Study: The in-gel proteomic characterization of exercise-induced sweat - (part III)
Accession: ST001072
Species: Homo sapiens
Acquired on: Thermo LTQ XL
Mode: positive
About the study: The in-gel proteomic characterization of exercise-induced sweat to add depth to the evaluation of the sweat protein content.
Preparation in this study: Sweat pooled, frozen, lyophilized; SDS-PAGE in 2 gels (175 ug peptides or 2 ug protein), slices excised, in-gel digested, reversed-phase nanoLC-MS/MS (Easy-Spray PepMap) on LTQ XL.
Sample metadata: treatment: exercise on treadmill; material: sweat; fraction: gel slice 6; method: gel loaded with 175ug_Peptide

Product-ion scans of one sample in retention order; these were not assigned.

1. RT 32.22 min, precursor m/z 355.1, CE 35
strong (>30%): 337.0 267.0
medium (5-30%): 338.1 336.3 327.0 311.0 285.0
weak (<5%): 355.0 339.6 339.0 335.0 328.1 326.0 325.1 320.0 319.1 314.0 313.3 310.3 309.1 297.2 284.3 281.1 268.9 260.9 256.0 241.0 227.1

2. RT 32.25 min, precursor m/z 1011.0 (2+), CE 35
strong (>30%): 1102.6 979.6 979.0
medium (5-30%): 1415.5 1103.7 1083.7 993.6 992.4 981.2 970.6 969.9 919.5 915.5 874.4 855.5
weak (<5%): 1147.4 994.8 983.8 983.2 965.5 964.6 956.0 949.5 896.2 875.3 856.7 606.5 542.4

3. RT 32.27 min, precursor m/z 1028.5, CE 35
strong (>30%): 1011.5
medium (5-30%): 1010.1 992.6 868.5
weak (<5%): 1006.4 1001.6 1000.6 999.0 997.9 996.0 994.5 993.5 991.7 985.7 983.6 982.7 981.6 980.4 953.2 939.6 933.6 914.7 913.9 912.8 896.4 892.9 892.0 749.6

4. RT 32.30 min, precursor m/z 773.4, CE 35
strong (>30%): 755.4 754.7 737.0 659.0
medium (5-30%): 763.8 762.9 754.0 753.1 752.3 746.3 741.2 738.2 735.0 730.1 729.1 727.8 726.8 719.1 713.6 712.7 711.2 679.8 679.1 659.8 658.4 637.7 636.8 244.2

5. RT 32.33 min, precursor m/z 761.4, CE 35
strong (>30%): 743.4 742.6 405.0 387.1 244.2
medium (5-30%): 744.4 740.9 725.0 722.9 715.8 714.8 646.9 631.4 630.4 625.0 517.8 500.3 490.2 489.4 472.2 404.3 388.1 359.9 359.1 357.4 290.1 272.1 226.1

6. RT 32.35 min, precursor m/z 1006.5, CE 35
strong (>30%): 838.3 820.5 656.2
medium (5-30%): 989.6 988.7 987.8 985.2 974.7 971.4 970.2 891.9 874.3 856.6 855.9 803.4 743.5 725.2 688.4 670.3 557.5 488.3 389.2
weak (<5%): 986.1 976.5 869.8 799.6 628.2 575.1

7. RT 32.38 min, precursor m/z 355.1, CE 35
strong (>30%): 337.0 267.0
medium (5-30%): 355.0 339.0 338.0 336.4 327.0 311.0 284.9
weak (<5%): 334.9 326.2 319.1 318.1 314.0 313.3 312.0 310.2 309.1 308.2 295.2 284.0 281.0 269.0 261.0 241.1 240.4 227.1 209.1

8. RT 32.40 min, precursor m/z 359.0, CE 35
strong (>30%): 341.0
medium (5-30%): 358.9 342.1 340.3 338.9 327.1 315.1 313.1
weak (<5%): 331.0 330.0 322.8 318.0 316.9 315.9 314.2 303.1 301.1 299.1 274.9 272.1 271.0 270.0 269.3 265.0 245.2 229.2 225.9 147.1

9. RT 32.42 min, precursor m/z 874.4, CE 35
strong (>30%): 856.2 802.3 759.4
medium (5-30%): 857.6 855.3 853.6 852.4 846.5 844.0 839.5 838.5 837.6 836.1 830.3 829.4 828.5 827.7 819.4 813.9 785.8 779.7 776.1 767.7 760.2 745.6 724.2 656.3 630.5

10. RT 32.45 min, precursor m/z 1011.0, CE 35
strong (>30%): 979.2
medium (5-30%): 993.5 992.9 992.3 981.4 975.3 974.3 970.4 966.2 919.6 874.6
weak (<5%): 983.9 980.5 971.7 965.1 964.2 958.3 956.9 951.0 939.3 938.6 916.2 875.7 856.6 855.4 848.2 838.1 809.2

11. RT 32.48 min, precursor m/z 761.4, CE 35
strong (>30%): 743.5 742.8 405.0 387.1 244.1
medium (5-30%): 751.7 744.5 740.9 725.8 725.0 723.1 717.0 714.8 666.9 648.0 647.0 632.5 631.2 630.4 518.2 500.2 489.9 472.3 454.2 388.0 359.2 357.4 226.1

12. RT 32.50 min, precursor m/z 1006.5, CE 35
strong (>30%): 989.3 988.2 985.3 838.6 820.4
medium (5-30%): 987.1 971.3 970.5 969.3 960.0 891.5 874.5 873.6 869.9 856.4 837.8 819.8 803.5 743.7 725.4 687.9 674.6 670.3 656.4 571.2 557.3 488.3 389.2
